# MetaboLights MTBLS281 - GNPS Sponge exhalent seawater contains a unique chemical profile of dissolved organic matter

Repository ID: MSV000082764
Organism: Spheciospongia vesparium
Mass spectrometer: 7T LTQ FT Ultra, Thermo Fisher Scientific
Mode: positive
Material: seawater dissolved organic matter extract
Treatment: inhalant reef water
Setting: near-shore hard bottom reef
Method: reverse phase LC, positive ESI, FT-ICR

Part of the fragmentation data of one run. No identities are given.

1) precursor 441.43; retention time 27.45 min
• (423.155;999)
• (424.150;576)
• (397.133;433)
• (398.128;296)
• (405.124;207)
• (413.224;179)
• (396.246;167)
• (395.156;159)
• (382.285;152)
• (414.101;149)
• (412.357;147)
• (373.232;134)
• (380.244;128)
• (399.244;105)
• (383.253;82)
• (315.074;82)
• (411.062;81)
• (379.026;76)

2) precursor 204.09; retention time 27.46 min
• (185.961;999)
• (125.962;593)
• (187.030;458)
• (176.115;415)
• (162.090;316)
• (167.977;294)
• (162.983;201)
• (161.054;150)
• (189.108;144)
• (148.019;121)
• (137.973;106)
• (134.081;70)
• (122.088;66)
• (144.941;59)
• (160.015;57)
• (175.083;51)
• (158.167;50)
• (146.089;48)

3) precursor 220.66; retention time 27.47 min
• (203.051;999)
• (202.121;973)
• (204.127;626)
• (177.969;392)
• (192.065;344)
• (179.018;307)
• (177.060;243)
• (175.010;211)
• (162.003;188)
• (164.121;182)
• (163.114;177)
• (161.093;170)
• (176.023;138)
• (191.022;129)
• (174.057;128)
• (193.142;117)
• (135.985;103)
• (159.986;94)

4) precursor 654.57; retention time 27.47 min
• (636.299;999)
• (383.299;408)
• (637.168;368)
• (608.135;309)
• (610.194;299)
• (384.181;256)
• (567.333;254)
• (645.554;216)
• (431.263;202)
• (370.175;188)
• (346.353;184)
• (609.265;158)
• (354.894;139)
• (508.363;136)
• (389.157;134)
• (402.208;132)
• (574.117;128)
• (244.152;126)

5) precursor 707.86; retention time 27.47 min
• (689.373;999)
• (690.337;568)
• (663.463;554)
• (373.274;383)
• (675.130;345)
• (671.238;242)
• (523.356;224)
• (508.893;219)
• (546.282;186)
• (380.993;186)
• (595.270;182)
• (619.104;164)
• (392.373;162)
• (665.603;160)
• (680.494;150)
• (480.365;147)
• (639.456;146)
• (607.752;141)

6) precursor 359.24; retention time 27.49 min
• (341.101;999)
• (342.150;543)
• (315.076;278)
• (331.221;252)
• (316.150;234)
• (340.277;208)
• (313.097;207)
• (314.050;205)
• (299.167;193)
• (300.179;184)
• (332.208;97)
• (317.111;91)
• (327.008;88)
• (287.172;86)
• (297.251;83)
• (301.269;80)
• (318.187;76)
• (323.072;74)

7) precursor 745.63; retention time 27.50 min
• (727.355;999)
• (699.168;367)
• (701.281;346)
• (728.408;190)
• (665.679;180)
• (645.445;168)
• (602.785;158)
• (417.393;150)
• (502.809;150)
• (395.268;144)
• (585.268;137)
• (717.203;133)
• (355.029;130)
• (471.335;122)
• (731.759;119)
• (703.887;114)
• (379.924;113)
• (423.477;110)

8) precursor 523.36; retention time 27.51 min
• (505.129;999)
• (506.323;393)
• (211.048;381)
• (495.260;327)
• (479.244;316)
• (267.023;249)
• (514.326;247)
• (496.164;219)
• (480.041;189)
• (488.131;187)
• (514.966;177)
• (313.199;169)
• (360.997;155)
• (477.251;146)
• (464.112;127)
• (487.264;123)
• (377.076;111)
• (441.325;110)

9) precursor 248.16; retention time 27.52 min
• (230.114;999)
• (220.025;282)
• (231.060;275)
• (206.021;223)
• (204.224;201)
• (202.176;154)
• (188.109;118)
• (203.119;112)
• (205.065;112)
• (190.167;110)
• (178.018;100)
• (189.086;95)
• (162.037;81)
• (233.285;70)
• (206.957;68)
• (218.097;61)
• (212.146;54)
• (163.974;53)

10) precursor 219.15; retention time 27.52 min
• (203.140;999)
• (201.075;273)
• (202.045;242)
• (177.006;232)
• (190.986;176)
• (178.071;123)
• (160.028;80)
• (174.981;80)
• (174.084;79)
• (176.051;77)
• (189.134;75)
• (163.085;73)
• (161.037;54)
• (162.059;50)
• (173.143;41)

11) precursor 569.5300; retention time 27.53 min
• (551.293;999)
• (552.241;398)
• (525.238;363)
• (526.137;203)
• (511.002;132)
• (537.444;131)
• (489.049;121)
• (464.952;120)
• (508.094;110)
• (483.414;109)
• (523.173;104)
• (550.717;100)
• (533.186;91)
• (438.088;76)
• (433.061;75)
• (541.373;74)
• (506.232;71)
• (495.371;68)

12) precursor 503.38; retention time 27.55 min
• (485.201;999)
• (487.213;563)
• (486.156;536)
• (459.246;532)
• (375.085;189)
• (475.020;180)
• (442.915;179)
• (460.221;177)
• (457.232;171)
• (445.145;162)
• (389.357;158)
• (315.321;155)
• (475.548;148)
• (444.147;145)
• (435.118;134)
• (440.204;111)
• (440.941;111)
• (441.978;105)

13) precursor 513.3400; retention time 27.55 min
• (495.202;999)
• (496.184;534)
• (469.120;360)
• (470.337;209)
• (485.309;178)
• (477.145;178)
• (467.278;170)
• (486.291;146)
• (395.328;138)
• (451.376;124)
• (240.960;122)
• (455.127;122)
• (454.358;115)
• (477.983;111)
• (396.962;105)
• (471.376;103)
• (452.909;100)
• (439.239;100)

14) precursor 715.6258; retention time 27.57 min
• (697.146;999)
• (657.245;294)
• (683.181;193)
• (595.385;186)
• (672.165;184)
• (633.292;175)
• (585.170;152)
• (600.360;137)
• (406.287;129)
• (679.418;115)
• (373.083;112)
• (615.862;109)
• (411.065;108)
• (431.194;108)
• (345.294;105)
• (388.263;99)
• (698.885;96)
• (524.376;94)

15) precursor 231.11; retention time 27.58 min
• (203.033;999)
• (213.082;982)
• (214.041;537)
• (216.049;468)
• (189.091;423)
• (188.122;227)
• (190.017;217)
• (185.160;196)
• (172.097;195)
• (186.116;173)
• (201.006;171)
• (202.131;168)
• (187.071;161)
• (148.944;159)
• (175.114;103)
• (176.078;101)
• (171.013;95)
• (170.167;88)

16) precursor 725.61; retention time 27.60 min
• (431.068;999)
• (689.581;406)
• (707.362;391)
• (391.321;270)
• (449.447;216)
• (708.105;203)
• (636.113;198)
• (681.053;189)
• (695.295;177)
• (683.549;161)
• (679.138;159)
• (469.145;158)
• (448.849;153)
• (312.375;147)
• (651.553;143)
• (666.161;109)
• (661.989;107)
• (667.154;105)

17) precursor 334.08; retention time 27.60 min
• (316.170;999)
• (315.202;236)
• (306.139;219)
• (290.197;201)
• (288.122;194)
• (289.122;118)
• (274.102;108)
• (317.050;103)
• (272.099;93)
• (292.096;85)
• (275.065;73)
• (298.213;70)
• (260.067;67)
• (276.160;64)
• (273.139;63)
• (302.086;63)
• (305.213;62)
• (291.102;55)

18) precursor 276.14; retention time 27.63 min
• (258.080;999)
• (230.113;295)
• (248.082;282)
• (216.071;216)
• (234.179;201)
• (232.145;170)
• (217.074;157)
• (259.105;144)
• (231.077;132)
• (214.093;103)
• (205.031;88)
• (218.070;83)
• (233.193;81)
• (215.079;79)
• (204.122;77)
• (206.061;74)
• (202.102;71)
• (260.997;70)

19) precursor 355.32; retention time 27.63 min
• (313.224;999)
• (314.210;499)
• (331.087;264)
• (332.016;142)
• (295.179;66)
• (296.249;51)
• (337.083;50)

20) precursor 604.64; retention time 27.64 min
• (587.308;999)
• (586.340;638)
• (561.250;332)
• (543.259;197)
• (418.756;181)
• (544.102;165)
• (560.343;148)
• (576.076;142)
• (536.972;127)
• (270.185;122)
• (349.261;118)
• (416.123;116)
• (357.108;115)
• (562.720;112)
• (577.438;104)
• (505.354;103)
• (465.071;99)
• (473.369;95)

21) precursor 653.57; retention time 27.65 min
• (635.215;999)
• (383.353;514)
• (636.062;403)
• (389.285;271)
• (609.165;208)
• (626.102;198)
• (527.280;110)
• (355.362;109)
• (608.243;107)
• (371.404;107)
• (341.322;106)
• (275.237;106)
• (625.231;101)
• (359.235;99)
• (215.185;97)
• (595.276;97)
• (634.690;96)
• (484.266;95)

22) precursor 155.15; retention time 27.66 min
• (72.884;999)
• (113.890;404)
• (137.946;77)
• (113.000;65)
• (136.933;43)

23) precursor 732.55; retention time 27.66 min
• (714.305;999)
• (688.101;695)
• (436.339;346)
• (696.664;337)
• (674.020;335)
• (475.183;306)
• (715.239;250)
• (672.344;222)
• (631.527;198)
• (345.017;173)
• (474.272;169)
• (473.380;143)
• (673.255;140)
• (697.976;136)
• (318.379;135)
• (450.181;127)
• (688.878;126)
• (451.098;124)

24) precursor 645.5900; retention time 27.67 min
• (627.169;999)
• (628.202;434)
• (609.340;291)
• (599.040;217)
• (601.319;200)
• (602.164;164)
• (586.649;159)
• (617.297;153)
• (566.257;142)
• (377.358;138)
• (333.052;124)
• (471.411;118)
• (357.144;92)
• (577.043;90)
• (608.341;89)
• (615.418;85)
• (587.293;81)
• (533.494;78)

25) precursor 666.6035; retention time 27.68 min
• (649.277;999)
• (623.304;714)
• (648.380;642)
• (521.239;351)
• (625.325;310)
• (345.009;296)
• (636.277;269)
• (505.438;266)
• (409.195;242)
• (604.320;240)
• (329.314;234)
• (608.512;233)
• (541.337;225)
• (638.367;224)
• (546.629;215)
• (621.997;214)
• (506.265;209)
• (629.441;203)

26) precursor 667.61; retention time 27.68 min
• (649.225;999)
• (650.274;783)
• (507.501;522)
• (639.174;495)
• (623.360;365)
• (624.502;288)
• (631.323;265)
• (622.268;250)
• (333.134;236)
• (621.379;225)
• (527.139;204)
• (400.765;201)
• (626.672;199)
• (563.262;193)
• (522.234;190)
• (599.037;189)
• (587.038;182)
• (607.928;175)

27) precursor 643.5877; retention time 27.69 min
• (625.459;999)
• (624.930;641)
• (626.119;538)
• (600.267;491)
• (607.003;370)
• (599.184;365)
• (598.213;320)
• (562.394;293)
• (557.171;262)
• (333.264;259)
• (575.369;253)
• (582.332;225)
• (357.242;218)
• (597.114;206)
• (586.462;203)
• (347.195;199)
• (518.323;187)
• (555.391;187)

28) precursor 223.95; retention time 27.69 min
• (206.081;999)
• (205.078;864)
• (182.932;570)
• (196.098;272)
• (165.013;265)
• (206.978;261)
• (182.090;249)
• (163.990;223)
• (179.108;220)
• (178.110;197)
• (181.087;176)
• (180.010;167)
• (163.051;128)
• (177.009;126)
• (195.101;114)
• (168.085;87)
• (149.975;81)
• (191.042;79)

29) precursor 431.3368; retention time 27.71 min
• (413.262;999)
• (414.143;272)
• (388.299;113)
• (387.146;111)
• (395.166;77)
• (371.287;75)
• (403.153;69)
• (362.788;61)
• (372.151;59)
• (404.181;57)
• (385.189;52)
• (386.213;49)
• (369.292;46)
• (401.046;43)

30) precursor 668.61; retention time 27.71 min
• (650.306;999)
• (651.279;916)
• (625.392;650)
• (641.071;630)
• (632.937;406)
• (507.349;345)
• (640.165;343)
• (610.245;317)
• (624.235;299)
• (595.421;285)
• (636.134;261)
• (627.303;259)
• (405.143;250)
• (511.743;225)
• (554.278;207)
• (321.268;206)
• (609.302;206)
• (433.084;204)

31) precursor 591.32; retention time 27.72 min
• (573.322;999)
• (574.307;434)
• (572.632;301)
• (547.507;154)
• (475.325;135)
• (532.143;133)
• (419.181;120)
• (545.302;119)
• (431.081;114)
• (491.359;109)
• (563.367;107)
• (548.435;103)
• (546.424;99)
• (546.976;94)
• (388.345;93)
• (582.524;93)
• (555.114;91)
• (441.106;90)

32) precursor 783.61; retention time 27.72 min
• (765.596;999)
• (764.994;440)
• (543.381;241)
• (726.636;237)
• (400.371;212)
• (737.326;201)
• (665.636;187)
• (740.219;187)
• (351.401;174)
• (404.351;173)
• (475.412;170)
• (747.396;170)
• (341.066;148)
• (399.096;139)
• (650.118;137)
• (652.402;127)
• (736.748;126)
• (356.974;125)

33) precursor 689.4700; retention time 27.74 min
• (671.399;999)
• (672.367;898)
• (670.593;599)
• (608.359;397)
• (391.274;371)
• (643.082;351)
• (616.394;330)
• (628.904;295)
• (646.026;294)
• (630.079;292)
• (645.277;285)
• (553.286;259)
• (300.977;256)
• (673.838;250)
• (561.353;247)
• (312.103;237)
• (417.076;227)
• (335.365;223)

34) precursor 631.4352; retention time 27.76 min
• (613.242;999)
• (375.288;475)
• (614.143;391)
• (568.919;186)
• (584.797;170)
• (595.211;162)
• (571.216;161)
• (501.354;140)
• (327.226;126)
• (472.226;114)
• (333.093;111)
• (603.280;102)
• (587.242;101)
• (552.387;97)
• (615.035;97)
• (428.140;95)
• (592.925;94)
• (533.141;92)

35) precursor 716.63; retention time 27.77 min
• (698.256;999)
• (575.478;996)
• (680.500;778)
• (699.118;653)
• (653.289;398)
• (684.792;301)
• (596.338;285)
• (588.297;257)
• (643.027;242)
• (382.267;228)
• (673.454;220)
• (539.983;209)
• (647.356;187)
• (515.664;182)
• (629.250;180)
• (671.087;180)
• (512.494;177)
• (317.361;177)

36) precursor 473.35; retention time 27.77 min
• (431.232;999)
• (413.316;919)
• (455.196;383)
• (456.110;236)
• (429.181;201)
• (430.071;102)
• (445.228;86)
• (415.153;76)
• (345.074;55)
• (428.253;49)
• (411.324;44)
• (414.113;42)
• (438.259;42)

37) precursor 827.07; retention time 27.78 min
• (808.233;999)
• (755.517;806)
• (808.978;661)
• (698.550;463)
• (769.614;402)
• (337.191;381)
• (742.253;354)
• (782.330;351)
• (495.142;347)
• (614.389;342)
• (741.731;337)
• (726.382;318)
• (683.495;301)
• (632.816;301)
• (496.372;292)
• (766.055;271)
• (446.426;262)
• (367.160;259)

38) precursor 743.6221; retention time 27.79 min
• (725.343;999)
• (409.173;175)
• (701.338;163)
• (726.331;160)
• (699.236;140)
• (707.110;135)
• (621.225;134)
• (422.427;132)
• (681.264;131)
• (504.290;130)
• (595.339;114)
• (551.101;109)
• (443.304;101)
• (554.178;98)
• (705.131;97)
• (683.356;93)
• (447.296;93)
• (679.327;92)

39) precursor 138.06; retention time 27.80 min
• (96.893;999)
• (109.995;687)
• (95.933;654)
• (120.888;501)
• (119.914;224)
• (94.991;180)
• (55.930;176)
• (111.031;165)
• (68.949;110)
• (123.029;48)

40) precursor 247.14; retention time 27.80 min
• (229.086;999)
• (230.234;300)
• (219.119;277)
• (205.067;187)
• (203.121;130)
• (203.999;127)
• (124.020;113)
• (201.001;113)
• (201.996;112)
• (188.067;108)
• (228.197;104)
• (217.171;92)
• (232.262;75)
• (175.132;68)
• (190.143;64)
• (216.184;64)
• (215.042;64)
• (205.962;62)

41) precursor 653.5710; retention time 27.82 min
• (636.027;999)
• (636.930;702)
• (383.036;679)
• (215.058;672)
• (610.407;643)
• (383.824;602)
• (595.412;538)
• (611.372;495)
• (619.600;464)
• (355.241;453)
• (333.300;424)
• (201.047;413)
• (384.362;378)
• (324.395;319)
• (381.155;310)
• (554.200;296)
• (527.215;286)
• (388.228;274)

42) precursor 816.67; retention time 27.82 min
• (758.492;999)
• (798.159;313)
• (562.150;212)
• (778.325;98)
• (756.668;92)
• (402.238;91)
• (680.890;83)
• (391.974;82)
• (716.542;81)
• (669.245;79)
• (496.581;75)
• (713.759;74)
• (398.469;74)
• (683.542;72)
• (369.105;71)
• (531.741;71)
• (808.170;69)
• (472.256;67)

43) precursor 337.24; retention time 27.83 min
• (319.168;999)
• (320.124;381)
• (293.087;248)
• (309.079;173)
• (292.194;139)
• (295.189;136)
• (277.054;135)
• (291.209;131)
• (278.141;119)
• (296.142;101)
• (294.144;100)
• (279.132;94)
• (305.063;82)
• (310.188;82)
• (301.105;74)
• (239.216;64)
• (273.137;62)
• (257.055;60)

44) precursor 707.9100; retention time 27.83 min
• (689.261;999)
• (661.226;313)
• (689.913;281)
• (571.793;203)
• (507.327;190)
• (663.242;183)
• (690.490;179)
• (316.303;179)
• (373.166;168)
• (664.332;167)
• (513.216;166)
• (688.603;166)
• (431.126;161)
• (633.105;161)
• (550.019;159)
• (661.977;150)
• (387.066;149)
• (561.219;145)

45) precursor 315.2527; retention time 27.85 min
• (240.987;999)
• (296.985;348)
• (185.006;190)
• (259.098;154)
• (298.081;153)
• (271.151;141)
• (287.066;135)
• (256.128;93)
• (269.122;81)
• (255.161;73)
• (273.195;55)
• (272.076;51)
• (270.260;50)

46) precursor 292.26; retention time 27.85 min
• (219.144;999)
• (274.112;450)
• (275.083;194)
• (264.067;102)
• (248.109;93)
• (246.050;83)
• (247.148;63)
• (249.144;61)
• (265.111;57)
• (250.091;56)
• (251.148;49)
• (256.224;47)
• (260.059;41)
• (232.135;40)

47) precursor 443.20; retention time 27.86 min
• (425.243;999)
• (424.267;448)
• (363.272;420)
• (415.127;372)
• (426.296;316)
• (399.109;302)
• (398.154;301)
• (142.879;240)
• (383.102;201)
• (384.331;173)
• (400.225;172)
• (397.090;162)
• (385.186;157)
• (382.301;149)
• (323.226;145)
• (414.274;136)
• (364.134;126)
• (412.285;126)

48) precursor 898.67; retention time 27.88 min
• (862.059;999)
• (880.417;491)
• (854.253;418)
• (738.214;390)
• (881.237;383)
• (752.293;300)
• (881.865;292)
• (782.396;276)
• (736.021;248)
• (817.943;247)
• (625.464;233)
• (559.411;226)
• (866.334;215)
• (870.150;209)
• (372.449;200)
• (564.678;184)
• (837.849;182)
• (646.031;175)

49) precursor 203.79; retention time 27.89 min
• (186.035;999)
• (175.979;547)
• (125.934;530)
• (162.029;469)
• (175.039;447)
• (161.049;423)
• (163.122;315)
• (187.038;279)
• (188.016;221)
• (167.988;200)
• (184.998;198)
• (189.151;191)
• (159.952;178)
• (148.067;122)
• (159.135;120)
• (135.966;116)
• (145.057;115)
• (121.021;109)

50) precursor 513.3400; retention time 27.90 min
• (495.118;999)
• (496.027;343)
• (467.154;225)
• (469.114;214)
• (513.344;151)
• (454.145;135)
• (470.152;122)
• (455.195;122)
• (468.293;119)
• (477.327;112)
• (485.263;110)
• (451.396;107)
• (453.242;105)
• (429.168;103)
• (385.111;98)
• (486.052;94)
• (456.136;85)
• (478.196;83)

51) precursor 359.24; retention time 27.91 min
• (341.172;999)
• (342.163;435)
• (313.052;220)
• (340.186;210)
• (316.171;201)
• (299.116;199)
• (314.198;184)
• (315.114;180)
• (331.104;168)
• (300.220;113)
• (317.127;110)
• (327.177;110)
• (298.104;104)
• (330.182;73)
• (329.037;73)
• (332.227;68)
• (287.103;67)
• (323.175;66)

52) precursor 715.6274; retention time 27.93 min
• (697.224;999)
• (698.235;719)
• (437.293;394)
• (657.444;349)
• (595.511;306)
• (671.484;284)
• (521.215;240)
• (569.331;235)
• (655.316;211)
• (596.422;205)
• (672.197;195)
• (634.253;184)
• (341.199;174)
• (429.228;153)
• (443.199;146)
• (583.212;142)
• (513.299;136)
• (627.670;135)

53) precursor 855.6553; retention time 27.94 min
• (855.665;999)
• (836.983;120)
• (808.764;92)
• (583.159;65)
• (447.390;60)
• (464.196;58)
• (796.268;54)
• (592.505;43)
• (478.423;43)
• (709.147;42)
• (522.419;41)
• (547.414;40)
• (521.039;39)
• (773.660;38)
• (775.446;37)
• (793.274;36)
• (529.610;35)
• (837.492;34)

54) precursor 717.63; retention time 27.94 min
• (699.466;999)
• (700.331;230)
• (576.585;221)
• (466.077;209)
• (689.541;198)
• (655.286;165)
• (545.337;119)
• (514.922;119)
• (601.250;103)
• (687.500;99)
• (575.342;97)
• (429.230;92)
• (634.065;90)
• (333.125;89)
• (573.611;86)
• (367.215;86)
• (667.282;83)
• (411.348;81)

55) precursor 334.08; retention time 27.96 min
• (316.184;999)
• (315.128;398)
• (288.108;246)
• (290.065;215)
• (317.085;209)
• (274.123;185)
• (306.049;161)
• (275.211;160)
• (272.155;137)
• (292.055;122)
• (289.150;98)
• (298.114;92)
• (305.130;92)
• (291.149;77)
• (273.164;76)
• (188.187;73)
• (302.075;62)
• (260.015;59)

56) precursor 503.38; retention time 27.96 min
• (485.248;999)
• (487.250;857)
• (486.319;691)
• (459.150;562)
• (207.039;215)
• (460.100;200)
• (457.181;193)
• (467.210;192)
• (357.044;151)
• (461.359;149)
• (458.329;147)
• (475.341;115)
• (435.087;107)
• (441.240;99)
• (193.052;95)
• (444.435;95)
• (386.427;94)
• (489.437;93)

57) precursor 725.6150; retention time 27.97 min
• (431.083;999)
• (707.347;237)
• (683.349;183)
• (473.354;161)
• (667.364;145)
• (681.113;138)
• (679.190;137)
• (445.362;133)
• (657.349;118)
• (564.158;116)
• (574.790;109)
• (690.199;104)
• (461.170;92)
• (314.347;92)
• (377.306;90)
• (666.589;87)
• (664.954;84)
• (645.365;82)

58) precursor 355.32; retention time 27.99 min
• (313.187;999)
• (314.216;589)
• (331.010;271)
• (332.052;168)
• (295.184;65)
• (296.189;55)
• (337.179;49)

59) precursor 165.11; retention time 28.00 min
• (123.932;999)
• (148.019;959)
• (122.958;374)
• (82.951;228)
• (147.066;201)
• (137.037;192)
• (121.964;142)
• (137.928;75)
• (108.923;65)
• (125.007;47)

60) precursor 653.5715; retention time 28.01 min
• (635.229;999)
• (383.257;903)
• (609.333;327)
• (636.248;276)
• (401.415;256)
• (573.377;231)
• (610.254;231)
• (333.210;204)
• (371.223;182)
• (584.784;173)
• (415.212;161)
• (507.494;159)
• (607.841;157)
• (389.239;147)
• (425.254;138)
• (526.038;130)
• (509.264;127)
• (477.085;126)
